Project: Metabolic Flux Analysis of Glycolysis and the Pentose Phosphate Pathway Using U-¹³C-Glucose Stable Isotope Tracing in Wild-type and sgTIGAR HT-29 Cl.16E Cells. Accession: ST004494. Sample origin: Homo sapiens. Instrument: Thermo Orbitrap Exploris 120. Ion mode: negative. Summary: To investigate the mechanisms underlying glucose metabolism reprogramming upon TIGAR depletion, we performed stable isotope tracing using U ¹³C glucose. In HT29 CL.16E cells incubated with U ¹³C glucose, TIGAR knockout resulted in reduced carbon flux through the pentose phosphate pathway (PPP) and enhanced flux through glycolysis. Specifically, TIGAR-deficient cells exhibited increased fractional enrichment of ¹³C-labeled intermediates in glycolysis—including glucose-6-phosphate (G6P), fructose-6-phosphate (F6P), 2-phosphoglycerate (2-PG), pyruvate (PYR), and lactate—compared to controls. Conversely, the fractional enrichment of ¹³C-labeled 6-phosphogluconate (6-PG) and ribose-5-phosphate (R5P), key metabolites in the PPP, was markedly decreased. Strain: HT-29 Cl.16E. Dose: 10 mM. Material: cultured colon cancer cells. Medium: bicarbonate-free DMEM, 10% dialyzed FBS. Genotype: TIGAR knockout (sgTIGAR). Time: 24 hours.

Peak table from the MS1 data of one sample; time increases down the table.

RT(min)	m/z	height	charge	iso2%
5.22	146.9660	2.0e6	-	-
5.22	116.9286	8.3e5	-	-
5.22	194.9059	1.1e6	-	-
5.23	351.0726	6.4e5	-	-
5.23	352.0759	5.6e5	-	-
5.23	353.0793	3.9e5	-	-
5.23	346.0558	3.5e5	1	-
5.23	354.0826	1.9e5	-	-
5.23	92.0345	3.8e5	-	-
5.25	78.9591	1.1e6	-	-
5.25	306.0766	5.5e5	1	6
5.25	110.9853	2.9e5	-	-
5.25	276.1024	2.4e5	-	-
5.25	308.0833	2.3e5	-	-
5.26	382.1216	2.5e5	-	-
5.26	161.0455	3.4e5	1	-
5.27	167.0657	6.6e5	-	-
5.27	165.0590	2.4e5	-	-
5.27	674.1513	6.0e5	-	-
5.27	675.1547	4.3e5	1	37
5.27	669.1345	4.2e5	1	-
5.29	201.0255	1.5e6	-	-
5.29	92.0345	3.7e5	-	-
5.31	154.0622	8.2e5	-	-
5.31	321.1304	2.4e5	-	-
5.32	654.0727	3.8e5	-	-
5.32	655.0762	2.9e5	1	-
5.32	649.0558	2.5e5	-	-
5.32	158.9391	2.0e5	-	-
5.32	694.1174	7.9e5	1	40
5.32	572.0693	6.6e5	-	-
5.32	671.1321	5.8e5	-	-
5.32	191.0197	5.5e5	-	-
5.32	193.0263	5.0e5	-	-
5.32	573.0728	4.7e5	1	26
5.32	754.1389	4.5e5	1	45
5.32	548.0807	3.9e5	-	-
5.32	749.1219	2.6e5	1	-
5.32	170.0572	2.4e5	-	-
5.32	734.1103	2.0e5	1	35
5.33	549.0841	1.1e6	-	-
5.33	662.1019	8.8e5	1	-
5.33	116.9286	6.2e5	-	-
5.33	689.1007	4.8e5	1	9
5.33	567.0526	4.6e5	1	-
5.33	132.0489	4.0e5	-	-
5.33	322.0900	3.8e5	-	-
5.33	323.0934	3.6e5	-	-
5.33	544.0674	3.5e5	-	-
5.33	74.6821	2.6e5	-	-
5.33	670.1287	2.5e5	-	-
5.33	74.7936	2.0e5	-	-
5.33	321.0868	2.0e5	-	-
5.33	105.0661	6.6e5	-	-
5.33	134.8947	6.2e5	-	-
5.33	320.0833	5.0e5	-	-
5.34	318.0766	8.8e5	1	-
5.34	173.0445	8.1e5	-	-
5.34	236.0402	5.7e5	-	-
5.34	103.0594	5.4e5	-	-
5.34	104.0626	4.6e5	-	-
5.34	235.0369	4.2e5	-	-
5.34	186.9803	2.5e5	-	-
5.34	231.0235	2.0e5	-	-
5.34	128.0353	2.0e6	-	-
5.34	306.0766	5.7e5	-	-
5.34	115.0222	5.3e5	-	-
5.34	136.0244	5.3e5	-	-
5.34	868.1689	4.9e5	1	41
5.34	134.0473	4.3e5	-	-
5.34	135.0210	3.2e5	-	-
5.34	255.0477	2.6e5	-	-
5.34	840.1670	2.1e5	-	-
5.35	846.1872	6.9e5	1	34
5.35	841.1705	4.8e5	1	54
5.35	195.0510	4.6e5	-	-
5.35	421.1575	3.2e5	1	-
5.35	863.1513	2.8e5	1	60
5.35	824.2052	2.8e5	1	54
5.35	866.1622	2.4e5	-	-
5.35	111.0088	1.5e6	-	-
5.35	172.0412	1.1e6	-	-
5.35	91.0504	9.5e5	-	-
5.35	170.0345	5.4e5	-	-
5.35	845.1841	4.6e5	-	-
5.35	168.0278	4.1e5	1	-
5.35	867.1657	3.1e5	-	-
5.35	844.1806	2.8e5	-	-
5.35	99.9257	2.5e5	-	-
5.35	247.9779	2.1e5	-	-
5.35	823.2018	2.0e5	-	-
5.36	197.0398	1.5e6	-	-
5.36	319.0944	9.9e5	-	-
5.36	250.9879	6.9e5	-	-
5.36	137.0277	5.4e5	-	-
5.36	183.9707	5.0e5	-	-
5.36	341.0762	4.8e5	-	-
5.36	364.0615	4.5e5	-	-
5.36	249.9846	3.9e5	-	-
5.36	171.0379	3.5e5	-	-
5.36	156.9965	2.5e5	-	-
5.36	235.1120	2.5e5	-	-
5.36	363.0581	2.3e5	-	-
5.36	200.9863	1.9e6	-	-
5.36	320.0978	1.7e6	-	-
5.36	321.1012	1.1e6	-	-
5.36	346.0930	1.1e6	-	-
5.36	345.0897	9.1e5	-	-
5.36	347.0964	8.8e5	-	-
5.36	194.0298	7.9e5	-	-
5.36	369.0783	6.3e5	-	-
5.36	231.0986	6.0e5	1	-
5.36	366.0683	5.8e5	-	-
5.36	318.0910	4.9e5	-	-
5.36	343.0830	4.5e5	-	-
5.36	317.0877	3.9e5	-	-
5.36	152.0635	2.9e5	-	-
5.36	152.0597	2.9e5	-	-
5.36	234.1088	2.9e5	-	-
5.36	542.1269	2.7e5	-	-
5.36	537.1100	2.6e5	-	-
5.36	539.1168	2.0e5	-	-
5.36	563.1053	2.0e5	1	-
5.37	195.0331	1.9e6	-	-
5.37	201.0711	1.4e6	1	-
5.37	202.0788	1.3e6	1	-
5.37	344.0863	9.3e5	-	-
5.37	115.0222	9.1e5	-	-
5.37	119.0171	8.7e5	-	-
5.37	113.0155	8.1e5	-	-
5.37	368.0750	6.9e5	-	-
5.37	342.0796	6.4e5	-	-
5.37	185.9774	6.2e5	-	-
5.37	169.9736	5.5e5	-	-
5.37	367.0716	4.2e5	-	-
5.37	71.0139	3.9e5	-	-
5.37	447.0899	3.6e5	-	-
5.37	540.1203	3.6e5	-	-
5.37	239.0773	2.9e5	-	-
5.37	232.9774	2.8e5	-	-
5.37	365.0649	2.5e5	-	-
5.37	379.1357	2.4e5	-	-
5.37	175.0158	2.3e5	-	-
5.37	174.9885	2.2e5	-	-
5.37	538.1135	2.0e5	-	-
5.37	245.9711	2.0e5	-	-
5.37	340.0729	2.0e5	-	-
5.37	362.0670	2.0e5	-	-
5.37	90.0471	1.7e6	-	-
5.37	111.0088	1.6e6	-	-
5.37	173.0446	1.6e6	-	-
5.37	203.0866	1.1e6	-	-
5.37	118.0138	1.1e6	-	-
5.37	114.0188	6.9e5	-	-
5.37	186.9808	6.4e5	-	-
5.37	221.0771	5.6e5	1	-
5.37	73.0206	4.3e5	-	-
5.37	247.1041	4.2e5	-	-
5.37	114.0561	3.9e5	-	-
5.37	469.0719	3.6e5	-	-
5.37	87.0087	3.3e5	-	-
5.37	476.1392	3.1e5	-	-
5.37	446.0866	3.0e5	-	-
5.37	541.1236	2.9e5	-	-
5.37	188.9843	2.7e5	-	-
5.37	815.1420	2.6e5	1	68
5.37	385.0524	2.4e5	-	-
5.37	129.0194	2.2e5	-	-
5.37	226.0939	1.9e6	-	-
5.37	225.0905	1.2e6	-	-
5.37	407.0673	7.7e5	-	-
5.37	305.0788	6.7e5	-	-
5.37	223.0838	6.7e5	-	-
5.37	372.9634	5.8e5	-	-
5.37	224.0871	4.5e5	-	-
5.37	211.0749	3.8e5	-	-
5.37	210.0715	3.7e5	-	-
5.37	89.0244	3.7e5	-	-
5.37	207.0614	3.2e5	-	-
5.37	304.0754	3.2e5	-	-
5.38	309.0922	1.4e6	-	-
5.38	308.0888	1.1e6	-	-
5.38	310.0956	9.2e5	-	-
5.38	74.0239	8.1e5	-	-
5.38	92.0345	7.9e5	-	-
5.38	407.5691	7.7e5	2	-
5.38	112.0122	7.6e5	-	-
5.38	115.0037	7.5e5	-	-
5.38	306.0822	7.5e5	-	-
5.38	116.0255	7.4e5	-	-
5.38	307.0855	6.8e5	-	-
5.38	118.0331	5.6e5	-	-
5.38	117.0298	4.9e5	-	-
5.38	327.0607	2.6e5	-	-
5.38	329.0674	2.5e5	-	-
5.38	204.0514	2.3e5	-	-
5.38	406.0638	2.0e5	-	-
5.38	208.0833	1.9e5	-	-
5.38	88.0404	1.8e6	-	-
5.38	119.0171	1.7e6	-	-
5.38	173.0092	1.3e6	1	-
5.38	89.0437	9.6e5	-	-
5.38	117.0104	7.1e5	-	-
5.38	331.0742	4.2e5	-	-
5.38	404.5589	3.6e5	-	-
5.38	330.0708	2.9e5	-	-
5.38	154.9986	2.8e5	-	-
5.38	328.0641	2.6e5	-	-
5.38	406.5656	2.5e5	-	-
5.38	99.9258	2.4e5	-	-
5.38	352.0526	2.4e5	-	-
5.39	353.0560	3.7e5	-	-
5.39	332.0775	2.4e5	-	-
5.39	354.0593	2.3e5	-	-
5.39	294.0732	1.7e6	-	-
5.39	293.0699	1.5e6	-	-
5.39	291.0631	9.7e5	-	-
5.39	295.0765	8.7e5	-	-
5.39	290.0598	7.2e5	-	-
5.39	292.0665	7.2e5	-	-
5.39	115.9208	5.0e5	-	-
5.39	127.9720	3.4e5	-	-
5.39	145.9825	3.0e5	-	-
5.39	316.0551	3.0e5	-	-
5.39	289.0564	2.2e5	-	-
5.40	338.0371	3.9e5	-	-
5.40	337.0338	3.0e5	-	-
5.40	315.0518	2.6e5	-	-
5.40	240.0287	3.3e5	-	-
5.40	157.0222	2.1e5	-	-
5.41	221.0212	6.3e5	-	-
5.41	220.0179	5.6e5	-	-
5.41	158.0256	2.5e5	-	-
5.41	217.0078	2.2e5	-	-
5.41	219.0146	2.1e5	-	-
5.41	201.0255	1.4e6	-	-
5.41	307.1147	1.2e6	1	-
5.41	265.0331	1.2e6	-	-
5.41	239.0253	2.8e5	-	-
5.41	315.1416	2.2e5	1	-
5.41	272.0541	2.1e5	-	-
5.42	116.9286	6.8e5	-	-
5.42	280.1038	3.0e5	1	-
5.42	644.2447	6.5e5	1	15
5.42	331.0555	4.8e5	-	-
5.42	92.0345	3.9e5	-	-
5.42	653.2749	3.8e5	-	-
5.42	330.0522	3.4e5	-	-
5.42	654.2782	3.2e5	-	-
5.42	328.0455	2.4e5	-	-
5.42	392.0923	2.1e5	-	-
5.43	647.2547	4.7e5	1	15
5.43	357.1038	4.4e5	1	-
5.43	655.2816	1.6e6	1	4
5.44	225.0993	1.8e6	1	-
5.44	154.0622	6.1e5	1	-
5.44	310.0770	3.3e5	1	-
5.44	239.0398	2.5e5	-	-
5.45	116.9286	7.3e5	-	-
5.47	199.0555	6.5e5	-	-
5.47	284.0332	2.9e5	-	-
5.47	243.0623	2.6e5	1	19
5.47	257.0779	2.1e5	1	21
5.49	92.0345	4.2e5	-	-
5.49	116.9725	2.5e5	-	-
5.49	334.1257	4.6e5	1	-
5.49	342.1524	1.9e5	1	27
5.51	116.9725	2.9e5	-	-
5.51	223.0200	2.8e5	-	-
5.51	201.0255	1.5e6	-	-
5.51	387.0262	3.2e5	-	-
5.51	410.9874	2.0e5	1	-
5.52	143.9915	6.4e5	-	-
5.52	305.0231	4.1e5	-	-
5.52	174.0407	2.3e5	-	-
5.53	119.0260	2.2e5	-	-
5.53	88.0404	2.1e5	-	-
5.54	76.0396	1.3e6	-	-
5.54	117.0194	1.8e6	-	-
5.54	194.9059	1.2e6	-	-
5.54	73.0295	1.1e6	1	-
5.54	174.0408	7.2e5	1	-
5.54	176.0475	5.2e5	-	-
5.54	179.0577	4.1e5	-	-
5.54	180.0609	3.7e5	-	-
5.54	178.0542	3.4e5	-	-
5.55	88.0404	2.3e5	-	-
5.55	75.0362	1.3e6	-	-
5.56	73.0295	1.9e6	-	-
5.56	119.0261	1.9e6	-	-
5.56	201.0255	1.6e6	-	-
5.56	74.0329	6.6e5	-	-
5.56	103.0222	6.2e5	-	-
5.56	92.0345	3.6e5	-	-
5.56	203.0231	3.3e5	-	-
5.56	99.0088	3.1e5	1	-
5.57	120.0294	1.9e6	-	-
5.57	174.0165	8.4e5	-	-
5.57	116.9286	7.7e5	-	-
5.57	433.1061	2.0e5	-	-
5.57	343.0912	6.6e5	1	10
5.57	193.0263	5.4e5	-	-
5.57	258.0385	4.2e5	1	-
5.57	171.0064	3.2e5	-	-
5.58	195.0331	9.6e5	-	-
5.58	78.9590	8.1e5	-	-
5.58	134.8947	7.3e5	-	-
5.58	273.9418	6.7e5	-	-
5.58	197.0398	6.6e5	-	-
5.58	194.0298	3.6e5	-	-
5.58	112.0121	3.2e5	-	-
5.58	261.0485	3.1e5	-	-
5.58	136.8917	2.3e5	-	-
5.58	745.0848	2.1e5	-	-
5.58	196.0365	1.0e6	-	-
5.58	234.0287	6.3e5	-	-
5.58	748.0949	2.6e5	-	-
5.58	216.0181	2.5e5	-	-
5.58	333.9540	2.5e5	-	-
5.59	636.0829	1.6e6	1	-
5.59	640.0961	6.7e5	-	-
5.59	309.5570	5.8e5	-	-
5.59	111.0200	3.8e5	-	-
5.59	114.0301	3.4e5	-	-
5.59	664.0856	2.6e5	2	-
5.59	158.9391	2.5e5	-	-
5.59	692.0781	2.4e5	-	-
5.59	659.0808	2.3e5	-	-
5.59	174.9884	2.0e5	-	-
5.59	305.0419	2.0e5	-	-
5.59	642.1032	1.9e6	-	-
5.59	610.0875	9.7e5	-	-
5.59	310.5604	9.6e5	-	-
5.59	507.0905	6.8e5	-	-
5.59	722.0532	6.1e5	-	-
5.59	92.0345	5.5e5	-	-
5.59	721.0494	5.4e5	-	-
5.59	634.0764	5.3e5	-	-
5.59	699.1013	4.8e5	-	-
5.59	306.5470	4.5e5	2	-
5.59	719.0433	4.2e5	1	-
5.59	697.0951	3.5e5	1	-
5.59	290.0653	3.2e5	-	-
5.59	714.0263	2.8e5	-	-
5.59	652.0572	2.2e5	-	-
5.59	578.1189	2.1e5	-	-
5.59	216.9846	2.1e5	-	-
5.60	203.0866	1.4e6	-	-
5.60	201.0710	9.4e5	1	11
5.60	309.0553	8.2e5	-	-
5.60	635.0794	7.9e5	-	-
5.60	310.0587	7.8e5	-	-
5.60	642.6046	6.2e5	1	-
5.60	639.0933	5.7e5	2	-
5.60	633.0732	5.2e5	-	-
5.60	660.0838	3.6e5	-	-
5.60	700.1052	3.5e5	-	-
5.60	180.9000	3.3e5	-	-
5.60	628.0561	3.2e5	1	-
5.60	85.0043	2.8e5	-	-
5.60	641.6016	2.7e5	-	-
5.60	306.0453	2.7e5	-	-
5.60	308.0520	2.4e5	-	-
5.60	653.0937	2.3e5	2	-
5.60	305.5436	2.1e5	-	-
5.60	308.5538	2.1e5	-	-
5.60	201.0255	1.8e6	1	4
5.60	172.0008	1.5e6	-	-
5.60	91.0505	6.5e5	-	-
5.60	130.0874	5.6e5	-	-
5.60	666.0920	4.4e5	-	-
5.60	638.0887	4.0e5	2	-
5.60	726.1144	3.5e5	-	-
5.60	725.1106	2.5e5	-	-
5.60	113.0267	2.4e5	-	-
5.60	649.5816	2.2e5	2	-
5.60	657.0746	2.0e5	1	-
5.60	193.0264	1.6e6	-	-
5.60	111.0088	7.2e5	-	-
5.60	196.8948	7.1e5	-	-
5.60	113.0155	3.8e5	-	-
5.60	747.0921	3.1e5	-	-
5.60	116.0256	3.1e5	-	-
5.60	116.0717	2.9e5	-	-
5.60	663.0820	2.8e5	-	-
5.60	104.0345	2.7e5	-	-
5.60	179.0560	2.3e5	-	-
5.60	168.9812	2.3e5	-	-
5.60	349.9034	2.3e5	-	-
5.60	481.0839	2.1e5	-	-
5.60	179.8921	2.1e5	-	-
5.60	724.1068	2.1e5	-	-
5.60	193.9033	2.0e5	-	-
5.61	115.0222	4.3e5	-	-
5.61	665.0881	4.3e5	-	-
5.61	105.0379	3.6e5	-	-
5.61	114.0189	3.4e5	-	-
5.61	150.0310	2.5e5	-	-
5.61	231.0622	2.1e5	-	-
5.61	418.9898	2.1e5	-	-
